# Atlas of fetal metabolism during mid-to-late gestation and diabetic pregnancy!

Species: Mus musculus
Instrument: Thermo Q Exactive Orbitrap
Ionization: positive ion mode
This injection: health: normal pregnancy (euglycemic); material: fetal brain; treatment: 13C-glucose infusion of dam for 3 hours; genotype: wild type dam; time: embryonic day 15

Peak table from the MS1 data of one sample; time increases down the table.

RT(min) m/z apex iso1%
11.21 446.0822 1.4e4 -
11.21 137.1101 1.3e4 -
11.21 177.0862 9.5e3 -
11.21 195.0585 8.7e3 -
11.21 260.0096 7.3e3 -
11.21 447.3449 6.1e3 -
11.21 253.1789 5.0e3 -
11.26 133.0914 2.2e4 -
11.26 133.1011 1.8e4 -
11.26 214.6460 1.1e4 -
11.26 262.9060 9.6e3 -
11.26 244.0325 6.3e3 -
11.33 133.1388 1.6e4 -
11.33 201.1590 5.2e3 -
11.38 203.0060 3.1e4 -
11.38 235.1637 1.3e4 -
11.38 432.8846 6.1e3 -
11.44 164.9295 4.0e4 -
11.44 201.9721 1.5e4 -
11.44 169.0854 5.8e3 -
11.44 300.8903 5.7e3 -
11.50 369.2481 2.0e5 17
11.50 100.1122 1.0e5 -
11.50 142.9477 9.7e4 -
11.50 358.0283 4.4e4 -
11.50 185.1279 4.3e4 -
11.50 362.9836 3.2e4 -
11.50 217.9493 2.0e4 -
11.50 186.1484 1.0e4 -
11.50 157.0280 1.0e4 -
11.50 406.1439 9.9e3 -
11.50 180.9034 9.1e3 -
11.50 384.9658 8.8e3 -
11.50 186.9113 7.4e3 -
11.50 226.1792 6.6e3 -
11.50 226.9356 6.2e3 -
11.56 357.2481 1.9e5 18
11.56 598.0656 7.0e4 23
11.56 179.1279 4.4e4 21
11.56 603.0217 2.3e4 -
11.56 405.0079 1.5e4 -
11.56 239.9315 9.7e3 -
11.56 212.0326 9.6e3 -
11.56 232.1644 9.0e3 -
11.56 171.0878 8.1e3 -
11.56 422.0342 7.7e3 -
11.56 185.9898 7.3e3 -
11.56 81.0174 7.0e3 -
11.56 404.2848 6.8e3 -
11.56 152.0701 6.2e3 -
11.56 178.9857 6.0e3 -
11.56 171.1723 5.8e3 -
11.62 499.0780 2.6e4 -
11.62 220.9244 2.6e4 -
11.62 218.9834 2.1e4 -
11.62 275.0899 1.5e4 -
11.62 190.1310 8.4e3 -
11.62 174.1595 8.0e3 -
11.62 202.6465 7.9e3 -
11.62 286.2001 6.7e3 -
11.62 112.0757 5.9e3 -
11.62 172.1690 5.5e3 -
11.67 372.2147 1.9e5 15
11.67 523.9959 9.4e4 15
11.67 212.0634 5.0e4 -
11.67 161.0731 4.7e4 -
11.67 161.1514 4.6e4 -
11.67 144.1015 4.2e4 -
11.67 161.1074 3.6e4 -
11.67 161.1210 3.3e4 -
11.67 161.1224 3.2e4 -
11.67 281.0861 1.8e4 -
11.67 586.9919 1.6e4 -
11.67 205.1177 1.1e4 -
11.67 280.0934 7.0e3 -
11.67 177.0541 6.9e3 -
11.67 101.1156 6.8e3 -
11.67 214.1793 6.0e3 -
11.67 236.1118 5.6e3 -
11.67 213.1318 5.6e3 -
11.73 183.1098 9.7e4 -
11.73 205.0918 4.5e4 -
11.73 162.1251 4.0e4 -
11.73 243.1568 2.4e4 -
11.73 563.9751 2.4e4 -
11.73 256.0580 2.1e4 -
11.73 545.9780 1.6e4 -
11.73 562.9916 1.5e4 -
11.73 223.0895 1.5e4 -
11.73 163.0323 1.4e4 -
11.73 218.1493 1.3e4 -
11.73 354.0343 1.3e4 -
11.73 116.1070 1.1e4 -
11.73 585.9571 1.1e4 -
11.73 581.0018 1.1e4 -
11.73 245.0841 1.0e4 -
11.73 400.8856 9.7e3 -
11.73 183.9741 8.6e3 -
11.73 164.1277 8.5e3 -
11.73 200.1638 7.3e3 -
